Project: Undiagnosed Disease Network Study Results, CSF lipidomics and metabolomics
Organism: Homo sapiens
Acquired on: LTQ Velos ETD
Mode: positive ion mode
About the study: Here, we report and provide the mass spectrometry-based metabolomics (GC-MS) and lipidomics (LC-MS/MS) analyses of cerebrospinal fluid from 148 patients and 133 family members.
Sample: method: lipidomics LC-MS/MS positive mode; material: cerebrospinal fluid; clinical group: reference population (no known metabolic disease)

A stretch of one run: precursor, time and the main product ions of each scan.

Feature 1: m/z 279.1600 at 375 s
# mz|I
127.0363|0.030
149.0383|0.238
205.0282|1.000
243.2123|0.029
261.2260|0.116

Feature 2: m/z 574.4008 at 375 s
# mz|I
133.0002|0.026
135.1429|0.028
176.8976|0.029
252.2027|0.039
256.2076|0.028
258.1805|0.028
301.1432|0.027
306.0533|0.029
313.8979|0.041
319.3536|0.030
356.2938|0.037
411.2138|0.035
426.3023|0.031
481.0522|0.112
488.2653|0.067
514.2802|0.047
515.1509|0.052
516.0796|0.041
518.1215|0.053
519.1577|0.252
521.4430|0.061
538.3586|0.065
539.2511|0.024
553.6179|0.026
556.2179|0.115
557.2780|0.117
565.3069|1.000
566.0396|0.676

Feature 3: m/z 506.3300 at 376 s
# mz|I
98.8519|0.062
182.8599|0.070
263.0356|0.086
275.0227|0.217
276.0267|0.369
277.0194|0.283
331.0817|0.102
332.0888|0.314
333.0845|0.205
366.0178|0.066
375.1740|0.145
376.1751|0.493
377.1772|1.000
432.2365|0.305
433.2403|0.875
450.0368|0.236
470.7973|0.060
489.3033|0.599
494.5183|0.052

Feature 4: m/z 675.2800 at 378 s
# mz|I
333.0829|0.053
389.1457|0.120
507.0917|0.097
562.1588|0.082
563.1547|0.747
618.2233|0.077
619.2177|1.000
675.2808|0.377

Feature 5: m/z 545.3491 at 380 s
# mz|I
290.7019|0.140
307.2657|0.109
331.1334|0.102
357.0627|0.133
362.9910|0.111
373.2352|0.157
419.6684|0.187
444.4317|0.105
449.3845|0.123
453.7164|0.159
455.4276|0.183
469.5403|0.147
471.3789|0.103
482.3252|0.164
485.2903|0.602
486.3370|0.212
487.3317|0.582
489.2651|1.000
491.3662|0.103
492.6884|0.155
501.2342|0.236
502.5309|0.333
503.3005|0.243
507.2809|0.105
509.4460|0.136
526.5415|0.287
527.5866|0.684
528.4076|0.379

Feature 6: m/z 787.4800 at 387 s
# mz|I
417.1852|0.032
435.3418|0.041
453.2873|0.067
469.2429|0.030
487.2796|0.037
511.1649|0.025
644.4847|0.032
649.7117|0.025
659.3347|0.036
673.2944|0.034
701.6196|0.060
702.4354|0.156
707.5194|0.027
719.3856|0.046
723.3937|0.047
726.6403|0.079
727.4361|0.200
728.4831|0.117
729.3870|1.000
731.4355|0.034
743.3041|0.073
749.4662|0.032
751.7411|0.072
753.6159|0.031
755.2581|0.046
760.6252|0.033
769.4761|0.132
770.5696|0.034

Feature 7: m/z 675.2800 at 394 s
# mz|I
200.9890|0.052
331.0864|0.023
332.0900|0.024
333.0832|0.145
387.1490|0.022
388.1519|0.031
389.1461|0.177
506.0977|0.034
507.0921|0.217
561.1572|0.035
562.1600|0.155
563.1547|1.000
618.2231|0.102
619.2181|0.723
675.2810|0.152

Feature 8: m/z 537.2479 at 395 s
# mz|I
281.0432|0.062
282.0994|0.042
339.3265|0.040
340.3022|0.045
361.2351|0.031
375.2098|0.031
379.9694|0.038
399.4474|0.037
428.4301|0.034
436.8878|0.153
437.7644|0.037
447.3569|0.035
452.4191|0.067
476.5666|0.040
477.3246|0.254
479.1590|1.000
479.8419|0.054
481.0680|0.041
493.3143|0.056
494.1875|0.050
501.0800|0.113
504.0929|0.116
505.5211|0.053
519.2920|0.429
520.1265|0.396
521.1141|0.034
528.1440|0.368
528.9960|0.128

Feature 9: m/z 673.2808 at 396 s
# mz|I
198.9921|0.060
331.0861|0.165
387.1486|0.203
505.0945|0.230
561.1563|1.000
617.2197|0.696
673.2822|0.143

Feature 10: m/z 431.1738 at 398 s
# mz|I
159.1290|0.043
215.1125|0.123
241.1938|0.115
243.1543|0.048
271.2028|0.285
279.1245|0.123
319.0325|0.160
335.1635|0.783
353.2010|0.055
375.1066|1.000
395.2562|0.086
413.2639|0.062

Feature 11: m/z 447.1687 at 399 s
# mz|I
159.0299|0.009
177.0299|0.019
205.0412|0.006
209.1668|0.005
210.2196|0.005
215.1071|0.020
216.1443|0.012
223.0168|0.038
224.0913|0.012
241.0591|0.010
259.0403|0.073
260.0466|0.012
271.1829|0.006
272.2097|0.010
279.0876|0.047
280.0889|0.029
335.0630|0.087
336.1235|0.056
391.0892|0.171
392.1054|0.100
447.1666|1.000

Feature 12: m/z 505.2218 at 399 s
# mz|I
153.0893|0.035
174.1322|0.037
234.8306|0.040
239.0468|0.101
275.0233|1.000
331.0859|0.531
344.6615|0.037
376.1737|0.149
426.9646|0.037
432.2393|0.145
449.0312|0.247
464.2984|0.033

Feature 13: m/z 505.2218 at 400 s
# mz|I
275.0123|0.102
331.1919|0.102
444.6658|0.026
445.3618|0.044
449.0884|0.306
450.0908|0.074
467.4057|0.039
471.3570|0.027
487.2854|0.142
488.2545|1.000

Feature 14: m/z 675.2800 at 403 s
# mz|I
200.9890|0.055
331.0861|0.023
332.0889|0.022
333.0830|0.145
387.1486|0.021
388.1517|0.033
389.1460|0.178
506.0974|0.038
507.0919|0.229
561.1566|0.041
562.1596|0.164
563.1544|1.000
618.2228|0.104
619.2178|0.731
675.2806|0.149

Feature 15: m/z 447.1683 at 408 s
# mz|I
131.0323|0.013
159.0357|0.015
160.1223|0.010
177.0773|0.022
192.1467|0.019
193.0542|0.011
209.1827|0.033
210.1966|0.033
215.2299|0.031
216.2258|0.034
223.0518|0.051
224.1644|0.017
241.0004|0.016
242.0914|0.016
258.9929|0.084
260.0833|0.015
271.1331|0.013
272.2875|0.075
279.1072|0.072
280.2142|0.073
335.0571|0.114
336.1437|0.328
391.1278|0.253
392.0886|0.264
402.4029|0.012
429.4542|0.017
430.3866|0.025
447.1618|1.000

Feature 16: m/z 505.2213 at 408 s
# mz|I
141.0703|0.037
175.0148|0.039
239.0465|0.108
275.0233|1.000
276.0230|0.026
293.0363|0.029
331.0859|0.676
349.0964|0.025
354.9905|0.025
376.1759|0.054
432.2409|0.033
449.0310|0.322

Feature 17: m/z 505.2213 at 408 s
# mz|I
239.1064|0.027
275.1166|0.267
331.0663|0.192
331.9969|0.036
354.9484|0.021
415.4022|0.077
444.4322|0.037
445.3428|0.041
447.5011|0.038
449.0083|1.000
449.9862|0.113
467.2351|0.025
471.6937|0.027
472.5015|0.033
473.4236|0.022
486.3494|0.037
487.4614|0.200
488.3165|0.872
489.0165|0.021
496.9033|0.024

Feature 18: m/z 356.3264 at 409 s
# mz|I
118.1514|0.603
132.0362|0.185
146.0692|0.114
225.2740|0.028
245.2777|0.057
263.2663|0.123
264.2973|0.050
265.2284|0.021
268.2038|0.024
280.3365|0.053
281.2094|0.036
282.3057|0.034
296.1908|0.435
297.0009|0.045
298.0016|0.034
300.8828|0.025
310.3699|0.490
312.3148|0.028
318.2336|0.052
319.2167|0.022
320.2504|0.352
321.2305|0.029
324.2955|0.024
328.2472|0.023
338.2877|1.000
339.2149|0.168
341.2398|0.021

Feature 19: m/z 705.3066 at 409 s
# mz|I
175.0153|0.042
189.0310|0.081
227.0468|0.081
231.0778|0.038
241.0624|0.055
245.0936|0.273
263.0233|0.023
293.0340|0.135
301.1560|0.025
349.0962|1.000
363.1124|0.052
405.1591|0.111
419.1743|0.593
649.2449|0.048
705.3080|0.042

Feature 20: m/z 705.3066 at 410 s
# mz|I
188.9861|0.023
245.0789|0.037
292.9881|0.041
349.0533|0.609
405.0862|0.349
419.1399|0.692
419.8167|0.020
593.1263|0.024
649.2078|1.000

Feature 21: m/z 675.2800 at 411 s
# mz|I
200.9888|0.051
331.0863|0.023
332.0896|0.025
333.0829|0.149
388.1516|0.033
389.1459|0.179
506.0971|0.035
507.0919|0.218
561.1564|0.040
562.1594|0.163
563.1545|1.000
618.2231|0.101
619.2178|0.709
675.2805|0.143

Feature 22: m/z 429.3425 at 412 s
# mz|I
163.0997|0.033
191.1776|0.067
341.0556|0.036
369.2039|0.031
371.2310|1.000
397.3615|0.031
400.4139|0.024
401.3634|0.228
410.3308|0.039
411.3742|0.083
412.2897|0.026

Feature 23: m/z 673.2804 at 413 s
# mz|I
198.9921|0.062
331.0860|0.163
387.1485|0.195
505.0943|0.222
561.1562|1.000
617.2195|0.702
673.2819|0.142

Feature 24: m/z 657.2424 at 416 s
# mz|I
163.0604|0.241
181.0261|0.034
181.0715|0.022
189.0309|0.043
195.0416|1.000
241.0621|0.138
243.0266|0.203
245.0934|0.044
257.0428|0.105
297.1251|0.037
325.0683|0.040
327.0842|0.129
343.0788|0.073
353.1879|0.124
357.0945|0.187
357.1629|0.038
369.1838|0.057
383.1975|0.377
431.1832|0.327
551.1992|0.029
625.2152|0.075

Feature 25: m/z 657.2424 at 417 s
# mz|I
194.9435|0.266
257.1086|0.435
343.0340|0.351
353.2460|0.021
356.9890|0.116
369.2327|0.025
383.1438|1.000
383.7661|0.044
431.1499|0.955
517.2711|0.289
531.2089|0.070
551.1340|0.524
599.3586|0.041
600.2209|0.043
601.1642|0.201
611.2308|0.129
625.1498|0.991
639.4834|0.055
640.4022|0.025

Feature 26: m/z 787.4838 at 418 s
# mz|I
435.2664|0.053
453.2969|0.044
673.3109|0.033
711.5956|0.043
723.4505|0.024
727.4324|0.054
729.3948|1.000
730.2080|0.026
731.1050|0.026
769.3722|0.039

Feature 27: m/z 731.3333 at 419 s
# mz|I
435.1989|0.075
436.2769|0.148
437.2591|0.083
453.2173|0.054
454.2737|0.080
455.2341|0.055
478.9446|0.023
658.4497|0.058
673.2890|1.000
674.0024|0.034
675.2028|0.029
713.5217|0.030
714.5871|0.023

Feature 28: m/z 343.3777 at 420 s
# mz|I
186.2105|0.119
203.2352|0.166
243.2707|1.000
243.8973|0.026
287.2516|0.091
325.1367|0.021

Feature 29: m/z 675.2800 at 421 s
# mz|I
198.9919|0.020
200.9888|0.058
331.0859|0.031
332.0894|0.027
333.0829|0.148
387.1482|0.029
388.1515|0.035
389.1458|0.172
506.0974|0.046
507.0918|0.198
561.1556|0.058
562.1593|0.210
563.1541|1.000
617.2175|0.021
618.2225|0.126
619.2175|0.725
675.2802|0.144

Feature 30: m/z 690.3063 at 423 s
# mz|I
133.0864|0.150
137.8673|0.065
184.0734|0.516
222.7681|0.057
249.1636|0.058
257.1687|0.080
263.8641|0.063
329.0555|0.080
386.3420|0.062
391.3899|0.077
432.3095|0.207
462.1844|0.076
507.3395|1.000
520.2927|0.061
541.3987|0.074
550.1462|0.078
598.6226|0.071
631.3324|0.926
670.2353|0.071

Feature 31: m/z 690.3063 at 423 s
# mz|I
184.1047|0.021
505.3316|0.035
552.3886|0.031
569.3117|0.027
605.1855|0.058
613.4966|0.020
629.5285|0.024
630.2670|0.032
631.3406|1.000
632.3050|0.092
634.1853|0.036
645.3965|0.020
647.4034|0.152
654.2700|0.024
658.4722|0.054
672.4001|0.291
673.4201|0.429
674.4805|0.045
681.9229|0.035

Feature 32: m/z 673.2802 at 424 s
# mz|I
198.9919|0.061
331.0857|0.174
387.1481|0.209
505.0939|0.226
561.1556|1.000
617.2188|0.708
673.2812|0.138

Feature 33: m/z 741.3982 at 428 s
# mz|I
219.1739|0.165
327.1354|0.041
383.1975|0.078
571.2211|0.081
627.2840|0.389
683.3456|1.000

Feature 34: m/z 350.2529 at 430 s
# mz|I
115.0936|0.155
117.0729|0.042
133.1043|0.060
135.0836|0.033
143.0886|0.160
144.1203|0.020
171.1198|1.000
218.1569|0.080
350.2540|0.097

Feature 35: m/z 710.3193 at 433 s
# mz|I
151.0152|0.061
181.0258|0.550
260.9921|0.174
441.0107|1.000

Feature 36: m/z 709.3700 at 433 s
# mz|I
97.1095|0.066
136.1128|0.061
142.1297|0.063
166.8503|0.064
184.0730|1.000
185.0758|0.150
213.2452|0.068
311.6851|0.063
357.9703|0.061
366.1805|0.081
415.4339|0.059
444.1948|0.064
469.3875|0.060
478.9024|0.060
506.7718|0.056
527.2151|0.063
529.1205|0.056
610.2676|0.092
653.1735|0.169
666.3237|0.157
691.4344|0.109
692.4337|0.104

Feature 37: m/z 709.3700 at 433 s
# mz|I
184.1736|0.159
250.0467|0.031
342.3340|0.030
409.3610|0.070
431.2324|0.025
453.2761|0.024
457.2888|0.047
527.4476|0.026
595.9253|0.032
622.1423|0.023
625.3541|0.038
633.8743|0.026
637.2757|0.048
646.4224|0.035
649.4170|0.159
650.5721|0.050
651.2802|0.201
652.2498|0.057
653.2263|0.826
654.1855|0.043
663.7440|0.038
665.4848|0.093
666.4376|0.992
672.0175|0.035
673.3597|0.042
691.4822|1.000
692.5227|0.795
700.5069|0.048

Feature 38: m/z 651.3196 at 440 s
# mz|I
184.0601|0.065
203.1425|0.033
219.1533|0.402
398.9321|0.033
591.4022|0.053
592.4282|0.021
593.4049|0.091
595.2589|1.000
607.3724|0.035
633.4241|0.041

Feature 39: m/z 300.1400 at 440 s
# mz|I
167.1440|0.020
188.1104|0.021
199.2219|0.021
203.0331|0.021
212.1699|0.059
223.2005|0.026
240.2416|0.058
242.1133|0.035
253.2739|0.026
254.2460|1.000
256.1910|0.025
257.3148|0.029
259.2188|0.032
265.2654|0.050
278.2175|0.034
281.1907|0.028
282.2943|0.467
283.1941|0.096

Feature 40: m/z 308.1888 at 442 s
# mz|I
102.1009|0.026
129.0813|0.094
171.1053|0.162
176.0623|0.260
218.1156|0.172
267.1339|1.000
285.0767|0.140
290.3133|0.115
291.3309|0.037

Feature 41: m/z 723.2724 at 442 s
# mz|I
189.0311|0.063
245.0939|0.159
248.9845|0.040
311.0002|0.313
367.0625|1.000
368.0645|0.026
381.0784|0.100
423.1256|0.060
437.1407|0.637
438.1451|0.024
611.1495|0.065
667.2119|0.104
723.2725|0.050

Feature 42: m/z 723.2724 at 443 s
# mz|I
311.0129|0.030
367.0693|0.250
423.1028|0.087
437.1317|0.210
611.1622|0.052
667.2070|1.000
667.8206|0.021

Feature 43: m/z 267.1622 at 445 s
# mz|I
109.0505|0.150
112.8913|0.045
123.1513|0.022
130.1327|0.126
137.0563|0.061
141.1327|0.069
143.1857|0.035
147.1195|0.021
153.1338|0.046
169.1776|0.189
176.1945|0.165
179.2041|0.086
185.2242|0.037
193.1502|0.052
209.0038|0.246
211.1505|0.065
212.0397|0.041
221.1648|0.070
222.0876|0.077
225.1403|0.110
231.1620|0.070
239.2924|0.080
249.2628|1.000
250.2820|0.097

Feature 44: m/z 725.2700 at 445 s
# mz|I
189.0309|0.074
245.0935|0.193
250.9811|0.035
310.9999|0.075
312.0033|0.042
312.9968|0.291
367.0623|0.197
368.0659|0.169
369.0595|1.000
383.0749|0.099
425.1223|0.051
437.1401|0.086
438.1440|0.129
439.1377|0.622
613.1460|0.061
668.2140|0.022
669.2095|0.102
725.2727|0.051

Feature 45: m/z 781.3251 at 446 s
# mz|I
161.1983|0.079
200.1366|0.072
242.9122|0.069
245.0941|0.130
300.9571|0.092
310.9968|0.100
356.3979|0.071
361.0542|0.074
367.0619|1.000
381.0748|0.090
420.4787|0.072
423.1240|0.227
437.1399|0.480
481.2831|0.117
495.2967|0.230
561.9850|0.078
562.3935|0.110
567.3221|0.063
590.2928|0.346
591.2952|0.105
667.2126|0.330
694.6708|0.084
723.2755|0.467

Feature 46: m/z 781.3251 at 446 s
# mz|I
481.1738|0.023
495.3661|0.022
553.2499|0.057
591.2961|0.028
657.3217|0.043
721.3225|0.022
723.2063|1.000
725.3289|0.027
738.2032|0.051
763.3390|0.049
764.3818|0.020

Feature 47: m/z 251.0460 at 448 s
# mz|I
125.1588|0.037
137.1823|0.038
145.1696|0.031
147.0010|0.054
149.1153|0.040
150.0403|0.047
151.1958|0.038
162.1977|0.030
169.1326|0.029
175.1451|0.114
187.0220|0.096
191.0950|0.172
193.1125|0.102
195.1708|0.180
205.2271|0.135
209.1954|0.136
215.1465|0.263
233.1981|1.000

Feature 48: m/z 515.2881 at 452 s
# mz|I
199.0180|0.124
244.9743|0.167
263.0052|1.000
451.3032|0.050
496.7573|0.034
497.4349|0.045

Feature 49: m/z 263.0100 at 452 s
# mz|I
104.9920|0.032
117.0097|0.030
147.0205|0.057
151.0155|0.034
165.0309|0.054
181.0259|0.143
199.0364|1.000
244.9971|0.727
245.2274|0.021
263.0077|0.577

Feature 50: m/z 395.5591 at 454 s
# mz|I
94.0796|0.029
95.0859|1.000
96.0925|0.022

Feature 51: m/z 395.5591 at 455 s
# mz|I
94.0536|0.048
95.0457|1.000
96.0454|0.093
376.6720|0.138
378.2783|0.021
